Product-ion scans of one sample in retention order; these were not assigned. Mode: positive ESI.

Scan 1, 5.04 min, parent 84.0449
- 56.0502 : 205
- 84.0449 : 999

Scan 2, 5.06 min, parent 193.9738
- 58.0658 : 243
- 107.0493 : 179
- 135.0440 : 999

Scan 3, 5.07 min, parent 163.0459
- 80.9455 : 73
- 84.9600 : 46
- 98.9561 : 32
- 105.0339 : 52
- 116.9663 : 129
- 122.0190 : 60
- 138.0340 : 78
- 139.9820 : 236
- 140.0297 : 999
- 163.0456 : 628

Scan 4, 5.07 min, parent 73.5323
- 55.0550 : 416
- 56.0502 : 999
- 57.0342 : 449
- 57.0706 : 86
- 63.4904 : 85
- 69.9294 : 86

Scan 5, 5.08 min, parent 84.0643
- 56.0502 : 999

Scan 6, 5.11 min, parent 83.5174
- 56.0501 : 999
- 59.7993 : 200
- 61.3436 : 204
- 66.5488 : 230
- 68.2684 : 215
- 72.1750 : 327

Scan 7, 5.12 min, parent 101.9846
- 56.9655 : 999
- 70.0131 : 129
- 79.0184 : 515
- 88.0236 : 221

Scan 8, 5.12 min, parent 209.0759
- 56.9656 : 172
- 59.0499 : 108
- 84.9601 : 999
- 84.9966 : 48
- 85.9636 : 140
- 102.9704 : 129
- 103.0070 : 133
- 121.0170 : 98
- 125.9862 : 164
- 126.9898 : 63
- 143.9966 : 202
- 144.9999 : 85
- 167.0127 : 51
- 170.0121 : 52
- 175.9842 : 53
- 185.9689 : 81
- 188.0228 : 129
- 202.0388 : 110

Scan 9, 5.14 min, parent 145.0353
- 60.9872 : 49
- 78.9975 : 64
- 97.0079 : 104
- 104.0088 : 41
- 121.9663 : 63
- 122.0194 : 999
- 145.0353 : 121

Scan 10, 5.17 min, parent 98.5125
- 56.9655 : 999

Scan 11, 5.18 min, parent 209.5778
- 56.9655 : 295
- 59.0498 : 270
- 84.9601 : 589
- 84.9964 : 106
- 85.9636 : 106
- 102.9703 : 96
- 103.0069 : 376
- 121.0173 : 195
- 125.9865 : 189
- 143.9969 : 165
- 170.0119 : 85
- 176.9804 : 755
- 184.0276 : 141
- 186.9648 : 999
- 188.0229 : 418
- 199.9970 : 85
- 202.0388 : 301
- 204.9755 : 125

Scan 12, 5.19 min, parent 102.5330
- 56.9655 : 999
- 70.0131 : 70
- 79.0184 : 438
- 88.0235 : 194

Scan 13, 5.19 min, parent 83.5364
- 56.0502 : 999
- 57.0679 : 212

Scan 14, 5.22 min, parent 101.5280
- 56.9655 : 999
- 70.0131 : 165
- 79.0183 : 500
- 88.0235 : 165

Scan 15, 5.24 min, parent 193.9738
- 58.0658 : 269
- 107.0493 : 195
- 135.0439 : 999

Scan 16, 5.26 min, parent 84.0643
- 56.0502 : 999

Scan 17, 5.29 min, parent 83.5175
- 51.9343 : 475
- 56.0502 : 999
- 73.0431 : 540

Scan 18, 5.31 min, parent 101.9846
- 56.9655 : 999
- 70.0130 : 144
- 79.0183 : 484
- 88.0235 : 226

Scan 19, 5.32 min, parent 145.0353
- 60.9872 : 46
- 62.9297 : 32
- 78.9975 : 62
- 97.0079 : 114
- 104.0089 : 31
- 121.9663 : 71
- 122.0193 : 999
- 145.0352 : 153

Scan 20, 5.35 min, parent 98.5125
- 56.9655 : 999

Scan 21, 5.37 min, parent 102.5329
- 56.9655 : 999
- 70.0133 : 86
- 79.0184 : 448
- 88.0236 : 222

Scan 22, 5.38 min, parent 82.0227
- 51.3353 : 33
- 56.9655 : 999
- 67.0422 : 42
- 67.5105 : 221
- 71.5667 : 43
- 76.5157 : 42

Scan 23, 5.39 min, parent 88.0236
- 60.0450 : 120
- 70.0657 : 999
- 71.0099 : 48
- 71.0132 : 374
- 88.0219 : 64

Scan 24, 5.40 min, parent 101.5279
- 56.9655 : 999
- 70.0131 : 172
- 79.0184 : 488
- 88.0236 : 168

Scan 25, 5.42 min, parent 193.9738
- 58.0658 : 274
- 107.0494 : 180
- 135.0440 : 999
- 151.0627 : 55
- 152.9467 : 35
- 166.0865 : 52
- 179.0943 : 43

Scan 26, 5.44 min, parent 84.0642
- 56.0502 : 999

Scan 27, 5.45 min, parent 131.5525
- 60.9871 : 30
- 78.9976 : 52
- 80.9931 : 41
- 86.0968 : 512
- 97.0079 : 114
- 99.0036 : 443
- 104.0086 : 38
- 122.0193 : 999

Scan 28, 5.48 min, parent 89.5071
- 61.0291 : 328
- 70.0657 : 56
- 72.0450 : 194
- 72.0813 : 999

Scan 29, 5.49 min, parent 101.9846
- 56.9655 : 999
- 70.0131 : 108
- 79.0184 : 499
- 88.0235 : 204

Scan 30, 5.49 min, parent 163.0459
- 70.9550 : 33
- 80.9455 : 62
- 84.9602 : 55
- 105.0338 : 84
- 116.9664 : 103
- 122.0193 : 84
- 138.0338 : 92
- 139.9821 : 198
- 140.0297 : 999
- 163.0457 : 605

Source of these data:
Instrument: Q Exactive Plus
Preparation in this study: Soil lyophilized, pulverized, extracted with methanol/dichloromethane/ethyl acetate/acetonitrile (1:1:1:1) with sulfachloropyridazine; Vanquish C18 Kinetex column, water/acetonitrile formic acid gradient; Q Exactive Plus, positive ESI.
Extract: methanol/dichloromethane/ethyl acetate/acetonitrile 1:1:1:1
State: NC
Method: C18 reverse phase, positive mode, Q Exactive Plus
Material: backyard soil
Setting: city: Apex
Title: Universtiy of Oklahoma USA soils 2019
Tags: soil, citizen science
Accession: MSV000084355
